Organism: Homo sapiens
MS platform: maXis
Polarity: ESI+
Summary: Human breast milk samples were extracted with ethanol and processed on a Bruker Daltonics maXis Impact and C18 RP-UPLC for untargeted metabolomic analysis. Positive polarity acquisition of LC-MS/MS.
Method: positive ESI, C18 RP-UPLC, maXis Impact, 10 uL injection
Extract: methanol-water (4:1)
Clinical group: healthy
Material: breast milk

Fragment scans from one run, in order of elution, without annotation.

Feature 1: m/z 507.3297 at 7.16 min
mass: [132.9986,190.0132,196.0104,215.0710,287.1497,303.1650,341.3015,345.1267,345.9665,360.9231,363.0100,365.0908,421.2214,435.1869,461.2661,464.2723,482.3135,507.3318]
height: [8,9,7,6,7,11,7,6,6,7,7,7,9,6,11,8,10,100]

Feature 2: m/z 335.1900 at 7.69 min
mass: [96.9999,105.0307,130.9986,140.9849,142.9804,146.9964,153.0264,153.9933,157.0191,166.9978,171.0362,174.9899,203.0637,205.0180,205.0547,317.1777,318.1836,335.1914]
height: [10,8,13,14,10,8,9,13,14,10,10,13,9,9,8,100,11,71]

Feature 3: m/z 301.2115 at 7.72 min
mass: [62.0088,84.9645,91.0561,97.1002,109.1030,145.1017,151.9862,167.0772,209.1252,212.0795,213.0803,218.0405,220.8980,238.8994,267.1593,285.1756,286.1783]
height: [11,10,9,7,11,8,9,8,9,10,8,9,8,10,35,100,10]

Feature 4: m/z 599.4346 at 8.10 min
mass: [319.1963,337.2048,338.2069,339.2121,355.2148,356.2174]
height: [19,100,14,3,20,4]

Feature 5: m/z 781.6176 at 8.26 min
mass: [184.0722,184.1036,302.0107,308.9339,437.0186,461.2675,481.2271,488.9880,558.5667,559.5807,568.8896,598.5502,599.5554,722.5406,723.5506,723.7034,724.5573,781.6204]
height: [100,8,6,5,5,7,5,7,7,6,5,25,7,35,11,5,9,24]

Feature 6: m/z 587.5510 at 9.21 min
mass: [95.0926,107.0106,133.1054,168.9690,184.0732,185.0385,191.9140,224.9824,269.9971,308.1102,413.9760,419.2193,471.8683,500.9706,506.3616,558.0242,586.0472,587.5475]
height: [7,6,10,7,17,6,5,8,5,9,8,6,5,6,5,29,7,100]

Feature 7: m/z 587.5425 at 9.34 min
mass: [82.9467,117.0871,123.0101,184.0671,241.0416,245.0640,328.0900,361.0183,365.1091,384.1616,558.0151,569.3049,587.5484]
height: [7,5,7,6,7,5,7,6,8,6,14,6,100]

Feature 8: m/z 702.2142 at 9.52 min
mass: [184.0725,223.0627,225.0414,281.0479,285.0096,299.0631,300.0633,301.0572,303.0199,341.0179,355.0695,356.0717,359.0302,360.0290,365.1080,371.1050,372.1012,429.0844]
height: [40,40,17,15,29,56,16,13,9,10,100,20,58,14,9,25,15,19]

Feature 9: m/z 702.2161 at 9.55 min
mass: [167.0552,184.0734,223.0655,225.0435,281.0523,285.0093,299.0623,301.0598,341.0174,355.0705,356.0692,357.0709,359.0285,360.0325,371.1010,372.1030,373.0808,429.0882]
height: [20,15,39,31,15,35,66,15,21,100,30,15,62,19,21,12,13,21]

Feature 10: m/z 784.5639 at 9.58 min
mass: [117.0903,175.1341,184.0729,185.0792,331.2080,389.2480,447.2939,505.3322,563.3768,601.5099,602.5194,603.5338,621.4163,737.5100]
height: [3,2,100,4,3,3,4,3,2,3,2,8,5,2]

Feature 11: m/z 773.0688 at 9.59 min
mass: [118.0945,157.1184,175.1355,184.0728,293.1764,331.2088,355.0703,389.2528,394.3539,446.2809,447.2891,483.3537,563.3815,621.4182,630.6242,633.5850,634.6023,679.4706]
height: [6,8,16,100,7,9,10,12,7,7,29,7,13,7,11,31,14,8]

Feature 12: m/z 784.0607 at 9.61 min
mass: [117.0918,157.1243,175.1310,184.0732,233.1735,331.2073,337.2734,389.2476,445.2762,447.2950,505.3428,563.3748,564.3837,601.5212,603.5430,679.4577,680.4633,737.5081]
height: [10,3,4,100,9,3,3,5,3,8,8,6,3,4,13,7,4,5]

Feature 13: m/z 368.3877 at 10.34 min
mass: [88.0746,93.0705,101.0601,133.9734,144.1432,145.0699,186.1902,208.0168,215.0716,368.3880]
height: [7,17,6,6,7,6,6,6,6,100]

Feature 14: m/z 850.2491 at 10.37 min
mass: [223.0642,225.0420,281.0519,285.0108,299.0628,341.0158,355.0692,356.0652,357.0743,359.0257,360.0244,371.1012,372.1026,373.0863,415.0339,429.0868,430.0784,445.1111]
height: [23,11,14,18,33,7,100,25,15,29,9,34,18,12,7,23,8,7]

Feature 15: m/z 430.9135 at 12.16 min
mass: [90.9761,92.9771,158.9628,180.1706,184.0762,186.0772,216.9010,221.0359,226.1279,226.8693,226.9509,227.0503,268.0690,268.7965,271.1456,275.9977,283.0636,365.1051]
height: [29,6,100,6,15,7,6,6,6,9,13,6,10,6,6,6,7,7]
